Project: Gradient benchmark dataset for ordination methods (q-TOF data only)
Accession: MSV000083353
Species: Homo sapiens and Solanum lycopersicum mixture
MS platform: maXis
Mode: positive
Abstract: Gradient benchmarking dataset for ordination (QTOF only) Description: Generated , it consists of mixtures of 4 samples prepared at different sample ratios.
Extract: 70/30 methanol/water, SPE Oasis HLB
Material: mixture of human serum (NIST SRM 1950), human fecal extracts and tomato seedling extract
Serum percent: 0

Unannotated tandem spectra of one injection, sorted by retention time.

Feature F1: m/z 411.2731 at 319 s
strong (>30%): 409.1619
medium (5-30%): 240.2312 271.2292

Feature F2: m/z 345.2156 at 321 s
strong (>30%): 284.2041 285.1961
medium (5-30%): 146.0587 147.0558 161.0679 184.0745 185.0719 201.0669 205.0623 206.0690 216.0630 219.0788 286.1978 345.2155

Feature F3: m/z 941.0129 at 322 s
strong (>30%): 187.1072
medium (5-30%): 129.1021 188.1108 209.0903 298.1393 316.1462
weak (<5%): 181.0963

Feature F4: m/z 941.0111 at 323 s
strong (>30%): 187.1076
medium (5-30%): 129.1012 188.1108 209.0918 298.1397 316.1490 499.2877
weak (<5%): 720.3594

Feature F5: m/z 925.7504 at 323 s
strong (>30%): 187.1070
medium (5-30%): 129.1028 188.1109 209.0921 316.1475 499.2868
weak (<5%): 155.1155 181.0970 298.1445 428.2507

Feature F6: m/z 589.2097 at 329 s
strong (>30%): 464.1309 465.1372
medium (5-30%): 299.0542 446.1263 466.1366 558.0040 559.0356 589.2177
weak (<5%): 343.1646 463.1275 465.2161

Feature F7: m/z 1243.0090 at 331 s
strong (>30%): 155.0702 187.1089
medium (5-30%): 129.1029 180.1014 188.1012 205.1072 209.0903 298.1347 316.1496 499.2867 612.3720 650.2869 651.2812 1243.0004

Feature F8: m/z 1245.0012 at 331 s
strong (>30%): 187.1079 651.2863
medium (5-30%): 129.0996 141.0522 155.0706 173.0841 199.0982 298.1388 316.1538 499.2886 650.2839 652.2866 1243.3500 1245.0073

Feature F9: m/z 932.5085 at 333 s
strong (>30%): 187.1075
medium (5-30%): 129.1018 188.1105 209.0918 242.1868 298.1400 316.1485 499.2896
weak (<5%): 181.0961 201.1245

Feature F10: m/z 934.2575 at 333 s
strong (>30%): 187.1071
medium (5-30%): 129.1020 181.0947 188.1120 209.0898 499.2910
weak (<5%): 298.1410 316.1474 428.2516 612.3706

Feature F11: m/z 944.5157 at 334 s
strong (>30%): 201.1229
medium (5-30%): 129.1011 187.1085 209.0827 300.1505 442.2212 499.2852 500.2892
weak (<5%): 155.0657 202.1281 225.1574 491.3140 619.3673 646.3449

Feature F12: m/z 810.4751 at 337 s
strong (>30%): 196.0961 354.1155 372.1271 810.4836
medium (5-30%): 177.1602 178.0852 205.1927 247.1665 355.1206 373.1307 439.3548
weak (<5%): 189.1647 413.2666 440.3690

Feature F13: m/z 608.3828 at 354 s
strong (>30%): 199.1189 273.1431 286.1507 335.1247
medium (5-30%): 157.1011 171.1240 182.0914 217.1243 251.1186 274.1479 287.1537 322.2377 336.1294
weak (<5%): 180.0997

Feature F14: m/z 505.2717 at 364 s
strong (>30%): 503.3690
medium (5-30%): 95.0866 121.1050 135.1154 187.1446 189.0305 201.1642 203.1467 217.0512 342.2373 402.2409 431.2426 459.0763 505.2763

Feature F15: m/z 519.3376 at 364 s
strong (>30%): 141.0657 517.3525 519.3420
medium (5-30%): 142.0716 191.0650 255.0655 264.2698 413.2257 417.3074 418.3103 431.2437 432.2534 449.2527 467.2720

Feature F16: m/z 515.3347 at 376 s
strong (>30%): 515.3362
medium (5-30%): 86.0974 151.0718 159.1157 181.0812 184.0772 185.1321 195.0973 351.2513 485.3609 497.3209 498.3311 499.3448 513.3516

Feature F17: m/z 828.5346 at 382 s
strong (>30%): 299.2580 440.2759
medium (5-30%): 216.0644 268.2641 300.2598 379.2259 379.2792 422.2611
weak (<5%): 423.2675 437.1919 441.2786

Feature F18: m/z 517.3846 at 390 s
strong (>30%): 517.3849
medium (5-30%): 487.3688 488.3744 515.3391 515.3707
weak (<5%): 119.0885 121.0651 180.1011 213.9511 299.2609 435.1737 447.2365 458.2348 499.3246

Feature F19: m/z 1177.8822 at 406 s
strong (>30%): 357.2782
medium (5-30%): 339.2677 358.2816 375.2887 785.5918
weak (<5%): 786.5949

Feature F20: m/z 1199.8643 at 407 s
strong (>30%): 415.2810
medium (5-30%): 416.2846 807.5723 808.5768
weak (<5%): 433.2915

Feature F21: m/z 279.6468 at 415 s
strong (>30%): 104.1062 162.9462 184.0723 198.9683
medium (5-30%): 112.9912 124.9993 131.0022 136.9295 154.9406 172.9527 190.9628 210.9668 216.9772 228.9768

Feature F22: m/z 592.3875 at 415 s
strong (>30%): 217.1288 592.3894
medium (5-30%): 184.0730 199.1173 200.1035 243.0901 261.0914 283.0222 288.1227 297.1312 313.1523 313.2711 320.1371 337.2022

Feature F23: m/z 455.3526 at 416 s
strong (>30%): 313.2735
medium (5-30%): 95.0865 119.0852 133.0992 147.1178 155.0099 163.1504 187.1457 191.1785 201.1631 213.1648 282.2779 314.2756
weak (<5%): 189.1638

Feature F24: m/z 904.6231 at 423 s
strong (>30%): 313.2729 436.2820 454.2910
medium (5-30%): 282.2771 314.2766 393.2388 437.2860 455.2951
weak (<5%): 216.0620

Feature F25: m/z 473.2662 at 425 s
strong (>30%): 308.9452 313.2716 433.2320 449.1964
medium (5-30%): 165.0918 195.0027 196.0600 201.1633 364.9724 393.1728 415.2243 431.1898 467.2091 471.3124

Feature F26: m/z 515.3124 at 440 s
strong (>30%): 104.1060 313.2701 459.2475
medium (5-30%): 86.0971 124.9983 146.9802 184.0716 240.0935 335.2518 460.2544 478.3296 486.4042 513.3538
weak (<5%): 314.2765

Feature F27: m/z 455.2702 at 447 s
strong (>30%): 98.9838 155.0103
medium (5-30%): 109.0981 119.0862 144.0837 163.1492 173.0189 185.1308 187.1471 189.1629 191.1808 201.1647 203.1797 229.2020

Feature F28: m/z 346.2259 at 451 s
strong (>30%): 98.9757 305.1807
medium (5-30%): 93.0660 95.0850 109.0990 116.9848 134.9955 153.0069 265.1472 283.1599 306.1833 307.1577 321.1753 323.1824

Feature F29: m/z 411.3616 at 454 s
strong (>30%): 149.0954 189.1255
medium (5-30%): 121.0996 150.0960 174.1071 175.1096 190.1296 203.1446 305.1701 307.1584
weak (<5%): 93.0695 116.9862 162.0991 287.1674

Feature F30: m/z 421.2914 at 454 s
strong (>30%): 421.2911
medium (5-30%): 107.0811 131.0860 144.0994 165.0959 173.1341 175.0215 196.0550 199.1476 201.1619 295.1453 419.2730
weak (<5%): 228.9789 359.2578
